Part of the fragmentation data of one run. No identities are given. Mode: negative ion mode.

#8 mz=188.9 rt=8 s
126.9 = 1000

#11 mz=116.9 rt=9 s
116.9 = 1000

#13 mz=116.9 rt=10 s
100.9 = 1000

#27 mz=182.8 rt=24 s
100.9 = 609
182.8 = 1000

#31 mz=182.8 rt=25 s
181.8 = 1000

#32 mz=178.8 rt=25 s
178.8 = 1000

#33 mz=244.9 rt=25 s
103.0 = 515
200.9 = 1000
244.9 = 426

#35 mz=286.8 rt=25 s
125.0 = 802
135.0 = 531
143.0 = 1000
286.7 = 406

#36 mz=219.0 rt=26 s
101.0 = 1000

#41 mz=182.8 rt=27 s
182.8 = 1000

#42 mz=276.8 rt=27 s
126.9 = 274
160.8 = 222
162.8 = 242
170.8 = 268
172.8 = 181
177.9 = 1000
179.9 = 350

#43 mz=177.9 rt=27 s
160.8 = 1000

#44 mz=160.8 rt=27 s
158.8 = 350
160.8 = 1000

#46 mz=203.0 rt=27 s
131.0 = 773
202.9 = 1000

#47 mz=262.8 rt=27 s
126.9 = 1000
172.8 = 72
180.8 = 71
182.8 = 39
218.8 = 627
220.8 = 43

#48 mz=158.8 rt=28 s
158.8 = 1000

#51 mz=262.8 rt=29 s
126.9 = 1000
218.8 = 608
220.8 = 67

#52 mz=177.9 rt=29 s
105.0 = 909
160.8 = 1000

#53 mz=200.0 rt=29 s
101.0 = 1000

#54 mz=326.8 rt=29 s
126.9 = 990
184.8 = 238
202.9 = 338
220.8 = 1000
222.9 = 267
222.9 = 176
246.9 = 214

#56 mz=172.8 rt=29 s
101.0 = 28
121.3 = 24
128.7 = 62
128.9 = 727
157.9 = 46
159.8 = 48
172.8 = 1000

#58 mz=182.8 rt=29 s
111.0 = 59
180.8 = 552
180.8 = 104
181.1 = 174
182.8 = 1000

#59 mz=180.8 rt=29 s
107.0 = 197
180.8 = 1000
180.8 = 398
181.0 = 169

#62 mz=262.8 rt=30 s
126.9 = 1000
218.8 = 426
220.8 = 67

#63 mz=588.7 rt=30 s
126.9 = 344
159.0 = 194
244.8 = 258
262.8 = 225
314.8 = 439
514.7 = 303
515.7 = 376
516.7 = 1000
518.7 = 293
588.7 = 907

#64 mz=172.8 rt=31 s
126.9 = 42
128.9 = 771
161.8 = 32
172.8 = 1000

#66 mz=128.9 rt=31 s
126.9 = 1000

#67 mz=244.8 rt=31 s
115.0 = 104
126.9 = 271
146.0 = 115
157.0 = 101
172.8 = 1000
174.8 = 191
244.9 = 101

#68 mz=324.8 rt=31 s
126.9 = 1000
174.8 = 235
182.8 = 131
184.8 = 208
202.9 = 111
202.9 = 182
216.8 = 130
218.8 = 486
220.8 = 334
220.9 = 218

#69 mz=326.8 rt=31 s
126.9 = 1000
167.0 = 95
172.8 = 67
202.9 = 121
204.9 = 69
218.8 = 304
220.8 = 153
222.9 = 177
246.9 = 91
248.9 = 68

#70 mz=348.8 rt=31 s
126.9 = 951
142.9 = 709
144.9 = 427
172.8 = 365
188.9 = 250
220.9 = 237
222.8 = 443
224.8 = 1000
266.8 = 332
268.8 = 392

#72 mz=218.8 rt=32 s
126.9 = 42
174.8 = 1000

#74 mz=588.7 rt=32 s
115.0 = 190
126.9 = 200
313.8 = 200
314.8 = 244
514.7 = 217
515.7 = 212
516.7 = 1000
517.7 = 210
518.7 = 353
588.7 = 375

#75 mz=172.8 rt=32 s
100.0 = 59
101.0 = 119
128.9 = 548
129.3 = 24
141.2 = 31
172.8 = 1000

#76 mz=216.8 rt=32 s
170.8 = 435
172.8 = 1000
174.8 = 490

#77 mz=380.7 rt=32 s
126.9 = 1000
380.7 = 97

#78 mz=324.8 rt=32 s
126.9 = 1000
182.8 = 297
214.8 = 190
218.8 = 323
220.8 = 318

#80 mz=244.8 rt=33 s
115.0 = 252
126.9 = 516
131.0 = 114
171.0 = 109
172.8 = 1000

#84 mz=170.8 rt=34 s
126.9 = 1000
170.8 = 921

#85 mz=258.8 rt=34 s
258.8 = 1000

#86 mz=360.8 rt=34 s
114.0 = 522
115.0 = 1000
126.9 = 571
172.8 = 160
174.8 = 178
179.8 = 192
217.0 = 307
244.8 = 585
288.8 = 132
360.8 = 178

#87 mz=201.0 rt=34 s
157.0 = 1000

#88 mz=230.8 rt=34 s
126.9 = 1000
230.8 = 95

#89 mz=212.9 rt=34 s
170.8 = 1000

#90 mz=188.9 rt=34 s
126.9 = 1000

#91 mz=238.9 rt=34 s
126.9 = 1000
166.9 = 302
194.9 = 310

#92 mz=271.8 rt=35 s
126.9 = 1000
200.8 = 105

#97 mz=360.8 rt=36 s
115.0 = 1000
126.9 = 277
175.0 = 194
196.9 = 189
206.9 = 221
208.9 = 175
244.8 = 641
278.9 = 189
360.8 = 194

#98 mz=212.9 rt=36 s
170.8 = 1000

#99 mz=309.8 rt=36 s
126.9 = 1000
142.9 = 145
266.8 = 139

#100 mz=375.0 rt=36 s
126.9 = 831
173.0 = 384
175.0 = 158
177.9 = 162
217.0 = 1000
296.7 = 180

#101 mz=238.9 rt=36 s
126.9 = 1000
179.0 = 336

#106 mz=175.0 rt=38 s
115.0 = 1000
133.0 = 766
174.8 = 641

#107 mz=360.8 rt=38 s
115.0 = 1000
170.0 = 231
175.0 = 324
203.0 = 412
217.0 = 549
244.8 = 951
246.8 = 308
360.8 = 494

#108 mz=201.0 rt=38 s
157.0 = 1000

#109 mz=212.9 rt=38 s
170.8 = 1000

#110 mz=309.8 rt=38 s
126.9 = 1000

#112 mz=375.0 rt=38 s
126.9 = 685
211.4 = 154
217.0 = 1000

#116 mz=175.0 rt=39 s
174.8 = 1000

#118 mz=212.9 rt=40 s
170.8 = 1000
212.9 = 261

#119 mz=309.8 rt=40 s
126.9 = 1000

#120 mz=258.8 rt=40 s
118.9 = 317
258.8 = 1000

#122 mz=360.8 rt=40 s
114.0 = 144
115.0 = 316
163.9 = 228
208.9 = 200
217.0 = 147
244.8 = 1000
246.8 = 137
360.8 = 350

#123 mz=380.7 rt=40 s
126.9 = 1000
380.7 = 456

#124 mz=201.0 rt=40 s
133.0 = 396
157.0 = 1000

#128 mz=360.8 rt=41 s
114.0 = 455
115.0 = 951
206.9 = 196
244.8 = 1000
244.8 = 196
360.8 = 286

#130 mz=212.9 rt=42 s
170.8 = 1000

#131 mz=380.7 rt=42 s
126.9 = 1000
380.7 = 135

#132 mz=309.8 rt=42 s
126.9 = 1000
202.9 = 132

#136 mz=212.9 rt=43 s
170.8 = 1000

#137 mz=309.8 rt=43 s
126.9 = 1000

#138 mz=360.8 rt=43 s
114.0 = 536
115.0 = 880
206.9 = 187
208.9 = 150
244.8 = 1000
246.8 = 236
277.9 = 142
360.8 = 150

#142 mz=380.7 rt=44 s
126.9 = 1000
380.7 = 136

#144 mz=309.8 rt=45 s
126.9 = 1000

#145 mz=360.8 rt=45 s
115.0 = 832
126.9 = 211
244.8 = 1000
246.8 = 319

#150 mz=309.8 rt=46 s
126.9 = 1000
230.8 = 131
266.8 = 97

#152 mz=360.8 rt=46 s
114.0 = 272
115.0 = 1000
116.0 = 272
208.9 = 342
244.8 = 861
246.8 = 430
360.8 = 677

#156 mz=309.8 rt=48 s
126.9 = 1000

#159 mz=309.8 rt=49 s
126.9 = 1000

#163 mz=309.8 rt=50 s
126.9 = 1000
225.9 = 83

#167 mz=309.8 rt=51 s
126.9 = 1000
264.9 = 80

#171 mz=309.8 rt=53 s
107.0 = 94
126.9 = 1000

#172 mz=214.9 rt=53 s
170.8 = 1000
214.9 = 933

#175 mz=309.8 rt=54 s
126.9 = 1000
266.8 = 132

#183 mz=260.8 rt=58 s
120.9 = 800
126.9 = 723
260.8 = 1000

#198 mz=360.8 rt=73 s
114.0 = 342
115.0 = 463
171.0 = 259
244.8 = 1000
360.8 = 205

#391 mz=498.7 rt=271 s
114.0 = 470
115.0 = 1000
129.0 = 172
164.9 = 158
200.0 = 139
201.0 = 221
279.9 = 201
280.9 = 553
281.9 = 158
282.9 = 383

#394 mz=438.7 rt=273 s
114.0 = 205
115.0 = 598
126.9 = 283
186.0 = 452
187.0 = 835
250.8 = 913
252.8 = 1000
268.8 = 173
328.9 = 201
438.7 = 338

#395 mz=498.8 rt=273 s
114.0 = 252
115.0 = 1000
126.9 = 101
164.9 = 132
166.9 = 176
200.0 = 94
201.0 = 78
280.9 = 295
281.9 = 199
282.9 = 279

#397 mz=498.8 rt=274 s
114.0 = 273
115.0 = 1000
128.0 = 46
129.0 = 56
164.9 = 128
166.9 = 88
200.0 = 47
201.0 = 89
280.9 = 266
282.9 = 215

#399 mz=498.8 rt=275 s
114.0 = 286
115.0 = 1000
126.9 = 61
129.0 = 115
164.9 = 203
201.0 = 102
208.9 = 126
280.9 = 346
281.9 = 131
282.9 = 194

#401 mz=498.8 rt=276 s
114.0 = 191
115.0 = 1000
116.0 = 55
164.9 = 167
166.9 = 59
201.0 = 150
279.9 = 79
280.9 = 574
281.9 = 76
282.9 = 251

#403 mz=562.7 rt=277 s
115.0 = 120
126.9 = 123
133.0 = 458
189.9 = 113
190.9 = 544
192.9 = 537
261.9 = 185
262.9 = 523
263.9 = 308
264.9 = 1000

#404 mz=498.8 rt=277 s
114.0 = 394
115.0 = 1000
128.0 = 74
164.9 = 175
166.9 = 108
201.0 = 121
209.9 = 83
279.9 = 85
280.9 = 316
282.9 = 267

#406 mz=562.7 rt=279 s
115.0 = 274
126.9 = 130
133.0 = 540
190.9 = 1000
191.9 = 204
192.9 = 740
261.9 = 141
262.9 = 713
263.9 = 478
264.9 = 949

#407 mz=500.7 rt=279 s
114.0 = 202
115.0 = 1000
164.9 = 82
166.9 = 113
201.0 = 195
208.9 = 67
210.9 = 64
280.9 = 249
281.9 = 70
282.9 = 381

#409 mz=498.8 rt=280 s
114.0 = 230
115.0 = 1000
129.0 = 93
164.9 = 105
166.9 = 67
208.9 = 38
279.9 = 47
280.9 = 313
281.9 = 53
282.9 = 206

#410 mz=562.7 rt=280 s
115.0 = 162
133.0 = 440
189.9 = 206
190.9 = 728
191.9 = 216
192.9 = 1000
262.9 = 697
263.9 = 468
264.9 = 697
265.9 = 132

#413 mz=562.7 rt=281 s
115.0 = 249
133.0 = 872
189.9 = 206
190.9 = 834
191.9 = 279
192.9 = 1000
261.9 = 230
262.9 = 992
263.9 = 486
264.9 = 751

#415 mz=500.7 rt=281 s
114.0 = 258
115.0 = 1000
129.0 = 81
164.9 = 117
166.9 = 173
201.0 = 87
208.9 = 50
280.9 = 207
281.9 = 91
282.9 = 365

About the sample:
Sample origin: Asparagopsis taxiformis
MS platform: Bruker timsTOF
Time: Fall
Material: gametophyte thalli
Sampling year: 2021
Sample: sample source: sample; chromatography: Reversed phase; Phenomenex Kinetex C18 (50 x 2.1mm,1.7um); month: 10
Data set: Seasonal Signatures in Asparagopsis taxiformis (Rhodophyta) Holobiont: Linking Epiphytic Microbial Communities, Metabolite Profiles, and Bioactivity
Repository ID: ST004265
